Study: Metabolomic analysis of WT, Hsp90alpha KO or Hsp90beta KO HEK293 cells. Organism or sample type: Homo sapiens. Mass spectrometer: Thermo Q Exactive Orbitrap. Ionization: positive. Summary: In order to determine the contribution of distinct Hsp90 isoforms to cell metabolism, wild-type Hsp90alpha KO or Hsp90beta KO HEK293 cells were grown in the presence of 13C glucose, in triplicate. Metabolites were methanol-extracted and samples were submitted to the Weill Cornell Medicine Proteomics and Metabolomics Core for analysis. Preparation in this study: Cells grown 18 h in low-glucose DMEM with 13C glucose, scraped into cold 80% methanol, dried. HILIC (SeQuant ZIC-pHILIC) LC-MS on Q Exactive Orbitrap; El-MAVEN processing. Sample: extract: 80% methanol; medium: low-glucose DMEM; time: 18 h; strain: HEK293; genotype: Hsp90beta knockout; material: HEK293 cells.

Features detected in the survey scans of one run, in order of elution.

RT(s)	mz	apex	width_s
159	310.186	2.7e5	17
159	227.175	1.7e5	12
161	280.175	7.0e4	17
161	293.159	5.1e4	17
161	114.095	3.0e4	19
162	160.076	1.6e5	19
162	114.087	3.6e4	21
162	265.111	3.3e4	27
162	204.105	2.6e4	16
163	196.865	4.3e4	171
163	96.922	3.0e4	202
163	140.903	2.3e4	165
165	100.039	6.5e4	218
166	198.052	9.1e4	16
166	121.974	4.1e4	204
166	235.097	2.4e4	25
169	135.101	2.8e4	13
170	266.160	1.9e5	9
170	117.091	2.6e4	11
171	249.133	2.0e5	9
171	271.115	4.9e4	9
173	151.096	2.1e5	12
173	245.186	4.5e4	7
173	268.142	4.4e4	12
174	168.123	7.7e4	12
174	244.191	6.1e4	7
174	226.180	3.6e4	8
174	331.132	2.4e4	7
178	161.071	2.3e4	48
190	303.113	2.1e5	35
191	301.107	7.1e4	40
191	302.110	2.8e4	35
191	203.183	2.7e4	51
198	202.180	2.1e5	65
201	175.034	1.0e5	45
202	216.061	2.9e4	33
202	276.069	2.7e4	48
210	260.185	4.4e4	52
215	192.944	2.4e4	105
218	148.993	7.2e4	216
218	126.066	7.1e4	36
219	263.096	5.7e4	33
222	302.196	1.4e5	40
222	107.967	1.1e5	212
225	79.029	2.2e5	234
225	165.925	6.6e4	187
229	170.073	7.8e4	12
231	135.063	3.1e4	21
233	124.076	5.7e4	25
233	171.078	4.6e4	14
234	170.075	6.7e4	11
234	214.942	5.4e4	192
234	151.061	5.0e4	25
234	192.063	4.1e4	17
234	193.097	2.3e4	25
235	205.008	2.3e4	25
237	172.088	2.4e4	24
238	170.071	2.6e4	28
242	225.881	2.6e4	171
242	233.872	2.5e4	184
247	248.175	5.2e4	33
247	187.096	3.0e4	39
249	283.122	2.9e5	39
250	268.151	3.9e4	16
251	150.055	1.2e5	19
252	284.126	3.9e4	39
254	246.180	2.7e4	27
255	161.018	2.6e4	20
258	77.070	3.3e4	20
259	198.010	7.0e4	235
260	206.117	3.3e4	35
262	223.884	3.6e4	168
264	137.046	1.4e5	24
264	283.103	3.8e4	21
264	231.875	2.4e4	163
266	180.102	3.9e4	36
266	305.085	3.2e4	20
269	244.154	2.9e4	40
271	216.940	3.5e4	196
271	198.965	2.7e4	197
279	240.102	1.2e5	31
282	200.008	2.5e4	218
283	150.112	9.7e4	9
283	123.092	8.7e4	11
290	232.170	2.4e4	28
291	236.168	8.2e4	27
291	232.164	4.7e4	25
293	173.081	2.8e4	28
294	254.136	8.7e4	25
295	251.077	4.5e4	21
296	233.152	2.9e4	32
296	85.028	2.3e4	31
298	236.032	1.6e5	23
298	321.010	2.7e4	23
299	293.991	3.7e4	24
299	174.112	3.5e4	24
303	174.055	3.2e4	21
306	257.113	2.7e4	25
312	229.154	9.0e4	56
319	225.029	7.1e4	112
320	114.062	3.4e4	5
323	114.062	6.9e4	7
324	80.049	2.5e5	214
324	194.006	3.1e4	18
326	172.119	1.3e5	16
326	152.022	1.2e5	17
326	249.107	1.1e5	12
326	158.030	3.1e4	14
326	221.026	2.4e4	14
327	74.096	3.0e5	100
327	115.063	1.3e5	17
327	177.075	1.2e5	14
327	86.071	3.2e4	13
328	293.074	4.7e4	18
328	253.060	3.6e4	14
330	128.953	2.9e5	45
330	271.092	9.4e4	18
330	85.028	4.5e4	5
331	105.042	2.8e5	226
331	166.072	9.9e4	22
331	572.802	2.3e4	6
332	192.102	3.1e4	31
333	209.052	4.5e4	85
333	197.128	3.6e4	17
335	85.028	1.2e5	5
335	289.090	2.6e4	16
335	196.004	2.5e4	23
335	83.415	2.5e4	10
335	221.020	2.4e4	23
335	302.974	2.3e4	66
336	329.005	7.6e4	92
336	238.987	5.6e4	107
336	84.057	3.1e4	18
336	249.001	3.0e4	4
336	218.098	2.9e4	16
337	267.108	2.6e5	18
337	223.009	4.0e4	57
337	128.143	4.0e4	6
337	172.097	3.6e4	76
337	207.081	3.5e4	40
337	189.970	2.4e4	11
339	220.971	4.8e4	57
339	127.244	3.7e4	11
339	127.694	2.3e4	24
340	85.028	1.9e5	5
340	304.007	4.9e4	50
340	127.690	4.6e4	11
340	127.692	4.2e4	16
340	208.025	3.0e4	24
341	256.094	4.9e4	18
341	127.242	3.5e4	15
341	286.996	3.4e4	22
341	451.279	2.9e4	6
341	454.269	2.7e4	11
342	159.065	2.5e5	19
342	79.029	2.1e5	272
342	435.270	6.9e4	14
342	144.927	4.3e4	82
342	204.994	3.4e4	41
342	197.960	3.4e4	42
342	127.247	3.3e4	6
342	288.030	3.2e4	24
342	114.258	2.3e4	10
344	85.028	2.2e5	9
344	181.047	6.1e4	18
344	216.171	3.3e4	8
344	304.248	2.9e4	18
344	222.959	2.6e4	53
344	167.101	2.6e4	15
344	222.074	2.4e4	18
345	218.153	2.5e5	22
345	263.031	3.0e4	23
345	364.016	2.3e4	20
345	217.107	2.3e4	43
346	88.076	2.6e5	19
346	218.121	1.4e5	18
346	218.053	3.4e4	18
346	127.684	2.8e4	8
346	304.962	2.7e4	45
347	218.103	7.1e4	20
347	170.096	6.4e4	256
347	121.974	3.5e4	6
349	192.027	2.4e4	5
350	215.139	6.6e4	26
350	213.004	3.3e4	15
351	232.049	1.3e5	15
351	175.045	1.2e5	15
351	216.072	9.6e4	15
351	285.082	6.8e4	15
351	291.056	4.3e4	14
351	351.064	2.4e4	15
351	202.069	2.4e4	157
353	241.154	6.8e4	22
353	197.027	5.2e4	17
353	127.123	2.8e4	23
353	329.029	2.5e4	14
354	189.073	1.1e5	17
354	146.117	7.6e4	21
354	229.987	2.8e4	13
354	248.981	2.5e4	14
